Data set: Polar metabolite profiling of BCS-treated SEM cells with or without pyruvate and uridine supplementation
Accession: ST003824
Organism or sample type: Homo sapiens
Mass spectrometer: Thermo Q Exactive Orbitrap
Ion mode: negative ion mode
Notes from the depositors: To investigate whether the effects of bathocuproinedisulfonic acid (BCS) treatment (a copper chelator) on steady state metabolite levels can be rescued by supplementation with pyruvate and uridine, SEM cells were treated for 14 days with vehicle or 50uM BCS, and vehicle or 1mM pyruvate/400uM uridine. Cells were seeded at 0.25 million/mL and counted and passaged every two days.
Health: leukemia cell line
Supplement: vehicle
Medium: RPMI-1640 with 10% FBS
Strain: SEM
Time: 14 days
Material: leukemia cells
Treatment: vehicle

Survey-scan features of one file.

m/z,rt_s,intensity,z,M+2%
137.104,365,2.9e6,-,-
145.014,365,2.6e6,-,-
102.019,365,2.5e6,1,-
409.043,365,2.2e6,-,-
383.047,365,1.6e6,-,-
233.030,367,6.3e6,1,2
147.030,367,6.3e6,1,-
112.988,367,5.4e6,1,-
142.998,368,9.3e6,1,1
89.024,371,5.7e6,-,-
165.040,371,1.4e6,-,-
362.993,373,3.5e7,-,-
555.021,373,5.0e6,1,6
537.008,373,2.6e6,-,-
363.996,379,5.4e6,-,-
335.016,380,1.3e7,-,-
277.008,380,1.4e6,-,-
229.986,381,1.7e6,1,-
275.013,383,3.0e7,1,-
726.996,384,6.2e6,1,-
336.020,386,1.9e6,1,-
245.015,389,3.2e6,-,-
89.024,392,5.0e6,-,-
351.011,396,2.6e6,-,-
257.981,412,4.8e6,1,10
99.009,416,1.5e6,-,-
394.964,419,3.4e8,1,8
257.981,419,8.0e7,1,14
306.985,419,3.8e7,1,9
790.941,419,2.5e7,1,22
138.986,419,1.0e7,-,-
364.991,419,1.0e7,1,8
229.986,419,5.6e6,-,-
152.989,419,5.5e6,1,5
169.992,419,4.7e6,-,-
175.025,419,3.4e6,1,-
758.970,419,2.7e6,1,19
228.012,419,2.6e6,-,-
260.992,419,2.5e6,1,5
276.987,419,2.2e6,1,-
275.979,419,1.8e6,-,-
332.062,419,1.7e6,-,-
350.975,419,1.5e6,1,7
586.992,419,1.4e6,1,-
303.974,419,1.4e6,-,-
394.966,431,1.1e8,1,11
257.981,431,1.4e7,1,15
306.985,431,1.1e7,1,9
146.046,431,2.0e6,1,-
128.035,433,2.0e7,1,-
165.996,433,2.3e6,1,4
89.024,433,1.5e6,-,-
364.991,434,1.1e8,1,9
394.964,434,1.7e8,1,8
257.981,434,3.4e7,1,13
306.985,434,1.6e7,1,8
152.988,434,4.5e6,1,-
138.986,434,4.3e6,-,-
169.992,434,3.1e6,-,-
321.001,434,2.8e6,1,8
586.992,434,1.8e6,1,10
116.071,434,1.6e6,1,-
350.975,434,1.6e6,-,-
409.043,434,1.5e6,1,-
391.032,435,1.2e7,1,3
390.036,435,3.1e6,-,-
518.962,435,1.6e6,1,12
114.056,436,1.7e6,-,-
122.085,436,1.6e6,-,-
230.010,436,1.5e6,1,10
274.000,437,5.3e6,1,11
191.020,437,2.9e7,1,2
99.009,437,1.8e6,-,-
383.047,438,6.8e6,1,-
333.019,438,6.3e6,1,-
129.019,439,1.9e7,1,1
289.028,439,2.8e6,1,4
394.965,440,1.7e7,1,9
257.981,440,3.1e6,1,11
306.985,440,1.6e6,1,10
181.992,440,3.0e6,1,5
114.056,442,4.5e6,1,-
91.022,443,1.7e6,-,-
261.061,446,3.9e6,1,-
167.005,446,2.3e6,-,-
105.019,446,1.9e6,1,-
394.965,449,1.2e8,1,10
257.981,449,2.1e7,1,12
306.985,449,1.2e7,1,8
364.991,449,6.1e6,1,8
180.067,452,1.7e6,1,-
91.022,452,1.6e6,-,-
190.094,454,2.6e6,-,-
91.022,458,1.9e6,-,-
219.175,466,1.9e6,1,-
130.014,467,2.2e6,-,-
91.022,473,2.0e6,-,-
394.965,476,2.1e7,1,8
257.981,476,3.5e6,1,10
130.014,476,2.7e6,1,-
306.985,476,1.8e6,-,-
394.965,481,1.4e7,1,9
257.981,481,1.9e6,1,12
363.038,484,3.8e6,1,-
381.048,484,2.7e6,1,-
96.970,484,2.2e6,-,-
99.009,486,2.9e6,-,-
103.003,487,1.4e7,-,-
335.042,489,2.7e7,1,2
334.046,489,7.1e6,-,-
355.052,490,5.1e6,1,4
163.025,492,7.4e7,1,1
337.058,492,4.4e6,-,-
307.048,493,1.8e7,1,2
306.051,493,4.5e6,-,-
165.040,493,2.1e7,1,1
135.030,495,8.5e7,1,1
394.965,495,2.8e7,1,8
96.970,495,4.3e6,-,-
309.063,495,4.1e6,1,-
175.025,495,3.9e6,-,-
327.057,495,3.8e6,1,4
306.985,495,2.1e6,1,6
257.981,495,1.6e6,-,-
364.991,495,1.6e6,-,-
279.053,496,2.6e7,1,2
173.009,496,9.0e6,-,-
278.056,496,6.6e6,-,-
111.009,496,2.3e6,1,-
320.998,497,5.2e6,1,-
228.000,497,2.1e6,-,-
316.991,497,1.7e6,1,12
142.999,498,8.9e6,1,13
245.043,498,4.6e6,1,-
99.009,498,4.3e6,1,-
87.009,498,2.5e6,-,-
210.983,498,1.8e6,1,-
226.996,499,3.4e7,-,-
228.993,499,1.2e7,-,-
208.986,499,5.5e6,-,-
226.012,499,1.9e6,1,39
145.014,504,3.6e8,1,1
115.003,504,9.5e6,1,-
190.036,504,7.7e6,1,-
99.009,504,4.1e6,-,-
87.009,504,3.7e6,-,-
180.991,504,3.6e6,1,33
291.035,504,3.5e6,1,2
214.996,504,3.4e6,1,32
161.009,504,2.7e6,1,-
337.041,504,2.6e6,1,3
174.041,504,2.3e6,1,-
71.014,504,2.1e6,-,-
98.967,504,2.0e6,-,-
96.970,505,5.3e6,-,-
391.032,505,4.8e6,1,3
390.036,505,1.4e6,-,-
394.965,511,9.5e6,1,10
94.980,514,3.0e6,-,-
91.022,522,1.9e6,-,-
111.009,523,1.8e6,-,-
195.051,525,3.4e6,1,-
165.040,526,2.4e7,1,1
339.074,526,7.2e6,1,2
365.053,526,3.3e6,-,-
338.078,526,1.6e6,-,-
168.012,528,5.7e6,1,4
383.064,528,1.7e6,1,3
130.051,529,2.8e6,1,-
135.030,529,1.5e6,-,-
94.980,531,3.7e6,-,-
101.024,531,1.7e6,-,-
383.047,532,1.7e6,1,-
101.024,535,2.4e6,-,-
91.022,535,1.9e6,-,-
119.035,535,1.6e6,-,-
192.023,535,1.5e6,1,-
367.052,536,1.0e7,1,3
375.037,537,5.3e6,1,3
393.048,537,2.1e6,1,2
189.004,537,2.1e6,-,-
374.041,537,1.6e6,-,-
391.032,538,2.8e6,1,-
71.013,540,3.1e6,-,-
175.016,541,1.4e7,-,-
175.007,541,1.8e6,-,-
124.007,543,1.1e7,-,-
174.017,543,5.9e6,-,-
300.039,543,5.6e6,1,6
71.014,544,3.1e6,-,-
86.000,544,2.2e6,-,-
253.002,544,1.4e6,-,-
175.017,546,2.4e7,-,-
175.014,546,8.7e6,-,-
175.010,546,4.1e6,-,-
175.039,546,3.7e6,-,-
175.090,546,3.4e6,-,-
351.057,547,9.1e7,1,3
174.961,547,8.5e6,-,-
175.037,547,4.3e6,-,-
86.000,549,2.8e6,-,-
175.025,550,3.4e9,1,1
115.003,550,8.0e7,1,-
87.009,550,2.1e7,1,-
99.009,551,2.8e6,-,-
176.019,551,1.8e6,-,-
131.035,551,1.5e6,-,-
175.017,553,2.3e7,1,-
375.002,553,2.3e6,1,-
175.018,554,2.1e7,1,-
175.035,554,8.6e6,-,-
113.024,554,5.6e6,-,-
85.029,554,2.3e6,-,-
127.004,556,6.5e6,-,-
373.039,556,5.9e6,-,-
331.072,556,4.3e6,-,-
145.062,556,2.7e6,-,-
112.988,556,2.1e6,-,-
174.964,557,8.6e6,-,-
111.009,557,3.4e6,-,-
359.042,559,2.4e7,-,-
175.041,559,2.1e6,-,-
838.140,559,1.9e6,-,-
175.002,559,1.8e6,-,-
394.965,563,1.4e7,1,10
175.018,563,1.0e7,-,-
358.046,565,6.3e6,-,-
360.046,565,3.3e6,-,-
175.040,565,1.7e6,-,-
135.030,566,5.2e6,-,-
406.008,567,6.5e6,-,-
182.009,568,2.1e6,-,-
229.976,569,3.2e6,-,-
573.031,569,2.5e6,1,7
375.038,569,5.6e6,1,3
385.062,569,4.8e6,1,-
393.048,569,3.3e6,1,4
391.032,569,2.0e6,1,-
309.018,569,1.9e6,1,6
396.998,570,1.9e6,1,4
138.020,571,4.1e6,-,-
91.022,578,2.0e6,-,-
146.046,580,7.8e7,1,1
128.035,580,1.0e7,1,-
147.049,580,4.3e6,1,-
277.943,580,2.6e6,1,10
152.060,580,1.5e6,-,-
102.056,580,1.4e6,1,-
214.048,581,1.5e6,1,-
96.969,584,3.9e6,-,-
99.009,584,1.5e6,-,-
174.041,586,1.0e7,1,1
182.059,589,5.1e6,1,1
244.059,590,3.6e6,1,2
132.030,590,2.6e6,1,-
135.030,593,2.5e6,-,-
75.009,594,1.7e6,-,-
111.009,596,2.6e6,-,-
503.054,597,2.3e7,1,9
304.061,597,8.2e6,1,4
506.057,597,4.0e6,1,10
87.009,599,6.0e6,-,-
171.006,600,3.0e6,1,-
91.022,600,2.1e6,-,-
111.009,602,4.1e6,-,-
94.980,602,3.8e6,-,-
135.030,602,3.4e6,-,-
117.019,605,1.7e6,-,-
87.009,606,9.8e6,1,-
191.020,608,4.3e7,1,1
209.030,608,1.5e7,1,2
394.965,608,6.6e6,-,-
367.052,608,6.0e6,1,-
385.062,608,4.8e6,1,3
165.040,608,4.3e6,-,-
85.029,608,2.2e6,-,-
408.047,609,3.4e6,-,-
147.030,609,3.6e7,1,1
129.019,609,2.6e7,1,1
401.057,609,6.0e6,1,-
111.009,609,5.1e6,-,-
419.068,609,5.0e6,1,4
383.047,609,3.5e6,-,-
99.009,609,3.4e6,1,-
426.057,609,2.9e6,-,-
117.019,609,2.9e6,1,-
409.043,611,1.4e7,1,4
427.053,611,1.2e7,1,4
391.032,611,4.6e6,1,3
426.022,611,3.4e6,1,3
606.074,615,6.8e6,1,5
245.971,618,2.1e6,1,5
425.038,618,1.9e6,1,-
163.025,624,4.2e6,1,-
207.014,624,3.6e6,1,-
145.014,624,3.3e6,1,-
75.009,624,3.0e6,1,-
394.965,626,7.3e6,1,9
111.009,635,2.0e6,-,-
394.965,637,2.5e7,1,8
306.985,637,2.1e6,1,8
257.981,637,1.9e6,1,18
91.022,638,2.2e6,1,-
173.009,640,3.0e6,1,-
179.056,643,1.6e7,1,1
133.014,644,2.8e7,1,1
115.003,644,3.0e6,1,-
96.969,644,1.5e6,-,-
91.022,652,2.0e6,-,-
437.018,658,1.6e6,1,4
423.022,660,4.5e7,1,3
207.014,660,1.7e7,1,1
422.026,660,1.1e7,-,-
135.030,661,7.3e7,1,1
505.988,667,1.3e7,1,3
565.049,667,3.8e6,1,4
527.957,667,3.6e6,1,16
263.475,667,2.1e6,2,-
394.965,667,1.2e7,1,8
91.022,667,2.0e6,-,-
91.022,673,2.1e6,1,-
394.965,676,5.9e6,1,8
132.030,676,1.8e6,1,-
394.965,681,1.7e7,1,8
306.985,681,1.5e6,1,10
257.981,681,1.4e6,-,-
91.022,685,2.1e6,-,-
165.040,705,7.4e6,1,1
88.988,705,7.1e6,-,-
209.030,705,3.5e6,1,2
91.022,705,2.1e6,-,-
91.022,712,2.1e6,-,-
123.999,716,1.4e6,-,-
409.043,719,1.5e6,1,-
91.022,722,2.1e6,-,-
154.014,727,7.1e6,1,1
482.961,727,3.6e6,1,4
216.015,727,2.8e6,1,1
124.016,727,1.8e6,1,-
191.020,733,1.5e7,1,2
111.009,733,1.5e6,1,-
106.996,735,3.1e6,-,-
151.994,736,1.6e6,-,-
213.981,738,6.5e6,1,5
197.995,739,2.2e6,-,-
152.989,741,5.1e6,1,4
197.976,741,2.5e6,-,-
197.986,742,4.1e8,1,4
122.991,742,1.9e6,-,-
153.997,744,7.6e7,1,4
123.999,744,1.0e7,1,4
106.996,744,6.6e6,1,6
197.996,744,2.7e6,-,-
108.004,744,2.4e6,-,-
151.994,745,1.9e6,1,-
197.979,748,1.4e6,-,-
169.992,750,1.7e6,-,-
129.019,753,2.7e6,1,-
173.009,753,2.4e6,-,-
94.980,758,2.5e6,-,-
116.983,768,1.5e6,1,-
216.015,775,4.7e6,1,1
198.004,775,2.2e6,-,-
91.022,787,2.0e6,-,-
91.022,807,2.0e6,-,-
91.022,818,2.2e6,-,-
320.062,824,1.3e7,1,2
302.052,824,6.2e6,1,2
91.022,837,1.9e6,-,-
173.104,850,2.6e6,1,-
94.980,869,2.3e6,-,-
94.981,881,2.3e6,-,-
91.022,914,1.8e6,-,-
410.960,919,1.5e7,1,8
94.980,927,2.2e6,-,-
91.022,941,1.8e6,-,-
91.022,1017,1.6e6,-,-
91.022,1029,1.7e6,-,-
91.022,1034,1.6e6,-,-
394.965,1051,1.4e6,1,10
91.022,1064,1.7e6,-,-
80.012,1076,1.5e6,-,-
228.932,1077,7.4e7,-,-
162.960,1077,6.2e7,-,-
122.967,1077,3.5e7,-,-
166.957,1077,1.2e7,-,-
204.970,1077,3.2e6,-,-
270.942,1077,3.2e6,1,-
310.935,1077,2.8e6,-,-
312.914,1077,2.0e6,-,-
184.968,1077,1.7e6,-,-
294.903,1079,4.7e7,1,-
506.831,1079,1.5e7,1,4
546.823,1079,8.7e6,1,-
206.950,1079,2.2e6,-,-
400.868,1080,5.3e7,-,-
367.882,1080,1.6e7,-,-
612.799,1080,1.4e7,1,-
824.728,1080,1.1e7,1,5
930.693,1080,5.3e6,1,5
